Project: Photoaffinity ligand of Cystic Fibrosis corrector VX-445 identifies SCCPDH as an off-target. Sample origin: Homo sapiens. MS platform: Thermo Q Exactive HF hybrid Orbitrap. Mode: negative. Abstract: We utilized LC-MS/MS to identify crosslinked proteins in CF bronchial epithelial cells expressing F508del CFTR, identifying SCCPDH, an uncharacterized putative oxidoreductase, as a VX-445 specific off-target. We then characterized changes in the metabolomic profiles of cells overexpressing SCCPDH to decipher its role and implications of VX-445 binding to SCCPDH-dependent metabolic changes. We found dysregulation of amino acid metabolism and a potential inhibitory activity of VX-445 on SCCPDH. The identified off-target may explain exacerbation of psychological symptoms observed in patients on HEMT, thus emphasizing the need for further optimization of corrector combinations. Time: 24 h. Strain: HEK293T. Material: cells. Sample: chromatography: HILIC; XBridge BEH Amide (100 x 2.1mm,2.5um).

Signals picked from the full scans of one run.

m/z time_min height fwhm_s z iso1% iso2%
397.011 2.73 2.6e4 2 - - -
233.808 2.73 2.5e4 6 - - -
204.791 2.74 6.5e4 10 - - -
483.009 2.74 3.2e4 15 - - -
563.016 2.74 2.9e4 14 - - -
326.989 2.74 2.5e4 17 - - -
828.564 2.74 3.1e4 2 - - -
206.789 2.75 9.4e4 9 - - -
289.012 2.75 3.2e4 17 - - -
214.993 2.75 2.7e4 13 - - -
531.010 2.75 2.7e4 10 - - -
128.996 2.75 2.7e4 3 - - -
208.786 2.76 5.4e4 9 - - -
255.026 2.76 3.0e4 12 - - -
266.990 2.76 2.6e4 12 - - -
205.009 2.76 2.5e4 12 - - -
317.007 2.77 3.4e4 16 - - -
386.990 2.77 2.8e4 3 - - -
223.008 2.77 2.7e4 12 - - -
565.013 2.77 2.5e4 16 - - -
864.571 2.78 4.8e4 9 - - -
836.540 2.78 3.9e4 9 - - -
180.812 2.78 2.9e4 6 - - -
88.040 2.78 2.8e5 2 - - -
477.018 2.78 2.5e4 11 - - -
367.004 2.79 3.3e4 8 - - -
178.815 2.79 9.5e4 8 - - -
863.568 2.79 8.3e4 10 - - -
176.817 2.79 7.2e4 8 - - -
242.065 2.80 4.7e4 5 - - -
435.008 2.80 2.9e4 9 - - -
374.990 2.80 2.5e4 4 - - -
835.537 2.81 7.8e4 12 - - -
299.016 2.81 2.7e4 15 - - -
136.862 2.82 2.6e4 2 - - -
140.986 2.82 3.7e4 11 - - -
188.061 2.83 2.0e5 8 - - -
547.022 2.83 2.7e4 14 - - -
91.029 2.83 1.3e5 2 - - -
141.867 2.83 2.5e4 9 - - -
417.017 2.83 2.5e4 13 - - -
337.029 2.84 3.4e4 5 - - -
232.932 2.84 2.7e4 9 - - -
419.033 2.84 3.1e4 3 - - -
333.018 2.85 3.6e4 8 - - -
128.996 2.85 2.6e4 2 - - -
134.046 2.86 1.6e5 4 1 8 -
132.867 2.86 1.4e5 4 - - -
160.841 2.86 1.9e5 8 - - -
162.838 2.86 1.7e5 6 - - -
189.858 2.86 3.8e4 17 - - -
569.024 2.87 2.6e4 14 - - -
285.001 2.88 3.0e4 24 - - -
188.061 2.89 1.5e5 3 - - -
178.920 2.89 6.4e4 28 - - -
136.862 2.89 4.4e4 5 - - -
134.046 2.89 2.0e5 3 1 8 -
132.867 2.89 1.6e5 17 - - -
164.836 2.89 6.0e4 20 - - -
116.928 2.90 8.6e4 32 - - -
320.998 2.92 3.0e4 9 - - -
187.861 2.92 5.9e4 19 - - -
526.166 2.92 3.4e4 8 - - -
106.041 2.93 2.1e5 1 - - -
136.862 2.93 4.1e4 4 - - -
134.047 2.95 2.2e5 10 - - -
115.020 2.95 1.2e5 12 - - -
106.040 2.96 2.7e5 1 - - -
189.033 2.96 1.7e5 2 - - -
83.025 2.96 3.9e4 1 - - -
301.048 2.97 3.4e4 6 - - -
369.035 2.97 2.5e4 12 - - -
155.046 2.98 5.0e4 6 - - -
189.034 2.98 1.9e5 3 1 9 -
162.022 2.98 9.7e4 6 - - -
135.030 3.00 2.1e5 1 - - -
135.031 3.01 1.9e5 2 - - -
265.083 3.01 8.3e4 5 1 15 -
136.862 3.02 3.6e4 2 - - -
160.061 3.03 1.4e5 2 - - -
160.842 3.03 1.3e5 1 - - -
174.001 3.03 4.5e4 24 - - -
106.041 3.03 1.1e5 2 - - -
135.031 3.04 2.1e5 9 1 6 -
160.841 3.06 1.3e5 7 - - -
192.033 3.08 2.7e4 8 - - -
106.041 3.10 1.8e5 1 - - -
281.036 3.14 6.9e4 13 1 11 -
306.058 3.15 9.1e4 14 1 13 -
115.020 3.15 9.0e4 11 - - -
132.867 3.16 1.3e5 14 - - -
243.062 3.17 2.3e5 13 - - -
279.039 3.17 2.1e5 13 1 12 -
146.982 3.17 4.2e4 17 - - -
136.862 3.17 4.3e4 17 - - -
157.011 3.17 9.6e4 47 - - -
334.098 3.19 5.0e4 12 - - -
289.068 3.21 5.8e4 13 - - -
357.055 3.22 5.7e4 14 - - -
106.041 3.23 1.4e5 1 - - -
313.099 3.23 5.6e4 15 - - -
162.042 3.23 4.2e4 12 - - -
266.090 3.23 3.2e4 13 - - -
175.024 3.28 3.1e4 5 - - -
331.079 3.29 1.1e5 5 1 16 -
380.083 3.29 2.7e4 15 - - -
302.066 3.31 1.8e5 16 - - -
112.051 3.31 3.2e4 14 - - -
355.109 3.31 3.1e4 7 - - -
199.022 3.31 1.6e5 18 - - -
304.063 3.32 5.7e4 14 - - -
354.106 3.32 1.8e5 8 - - -
171.986 3.32 2.6e4 16 - - -
154.996 3.33 3.9e4 16 - - -
329.085 3.34 6.1e4 16 - - -
230.960 3.34 3.9e4 14 - - -
201.088 3.34 3.2e4 5 - - -
197.006 3.35 1.5e5 11 1 10 -
88.012 3.37 5.6e4 11 - - -
227.937 3.37 3.4e4 12 - - -
200.986 3.39 2.6e4 6 - - -
106.041 3.39 1.1e5 1 - - -
151.026 3.39 2.4e5 13 - - -
371.087 3.39 2.7e4 7 - - -
106.041 3.41 9.3e4 2 - - -
261.089 3.42 2.2e5 8 - - -
171.946 3.44 4.3e4 54 - - -
106.041 3.46 1.0e5 1 - - -
106.040 3.49 1.4e5 1 - - -
106.041 3.53 1.3e5 1 - - -
114.030 3.57 3.8e4 12 - - -
106.041 3.60 1.4e5 1 - - -
146.982 3.61 3.4e4 20 - - -
106.041 3.66 1.0e5 1 - - -
173.045 3.67 7.4e4 7 - - -
106.041 3.74 1.5e5 1 - - -
106.041 3.76 5.9e4 1 - - -
307.112 3.77 1.0e5 11 - - -
282.156 3.83 3.1e4 8 - - -
224.999 3.84 4.7e4 16 - - -
116.035 3.84 4.3e4 7 - - -
245.114 3.84 3.8e4 7 - - -
157.011 3.85 1.7e5 27 - - -
194.103 3.85 1.4e5 10 - - -
106.040 3.85 1.0e5 1 - - -
257.089 3.87 5.6e4 9 - - -
75.009 3.87 5.5e4 35 - - -
347.121 3.88 8.8e4 9 1 15 -
174.001 3.88 1.1e5 14 - - -
94.981 3.89 8.4e4 9 - - -
94.995 3.90 7.8e4 6 - - -
189.931 3.91 2.5e4 20 - - -
146.965 3.91 3.8e4 9 - - -
192.928 3.93 4.3e4 31 - - -
128.996 3.93 3.7e4 23 - - -
186.922 3.93 2.5e4 13 - - -
319.002 3.93 4.7e4 21 - - -
115.020 3.93 4.4e4 15 - - -
301.012 3.93 3.3e4 22 - - -
190.993 3.93 2.7e4 20 - - -
365.024 3.93 2.6e4 19 - - -
175.024 3.93 2.6e4 6 - - -
190.928 3.94 1.2e5 21 - - -
208.073 3.94 6.6e4 17 - - -
215.023 3.94 1.0e5 11 - - -
323.014 3.95 6.8e4 20 - - -
202.993 3.95 3.0e4 22 - - -
269.006 3.95 2.6e4 19 - - -
159.007 3.95 3.4e4 15 - - -
146.938 3.96 6.9e4 25 - - -
188.998 3.96 3.8e4 24 - - -
134.864 3.96 1.5e5 17 - - -
219.068 3.96 9.8e4 9 - - -
136.862 3.96 8.4e4 16 - - -
209.004 3.96 6.2e4 18 - - -
107.025 3.96 5.1e4 22 - - -
145.050 3.96 4.1e4 15 - - -
144.030 3.96 3.2e4 6 - - -
223.020 3.97 3.5e4 17 - - -
187.047 3.97 2.8e4 17 - - -
152.996 3.97 4.8e4 25 - - -
286.996 3.97 3.0e4 21 - - -
447.028 3.97 2.7e4 19 - - -
218.072 3.98 2.8e4 9 - - -
335.014 3.98 2.5e4 21 - - -
134.865 3.98 8.4e4 18 - - -
337.030 3.98 3.7e4 19 - - -
212.998 3.98 2.6e4 8 - - -
259.001 3.98 7.1e4 20 - - -
144.991 3.99 8.1e4 17 - - -
330.117 3.99 2.9e4 9 - - -
231.932 3.99 1.9e5 19 - - -
262.130 3.99 6.0e4 6 - - -
167.056 4.00 1.7e5 10 - - -
94.995 4.00 9.8e4 12 - - -
144.102 4.00 6.1e4 7 - - -
387.026 4.00 4.0e4 19 - - -
162.982 4.00 3.7e4 18 - - -
241.010 4.00 7.1e4 18 - - -
144.041 4.00 5.5e4 18 - - -
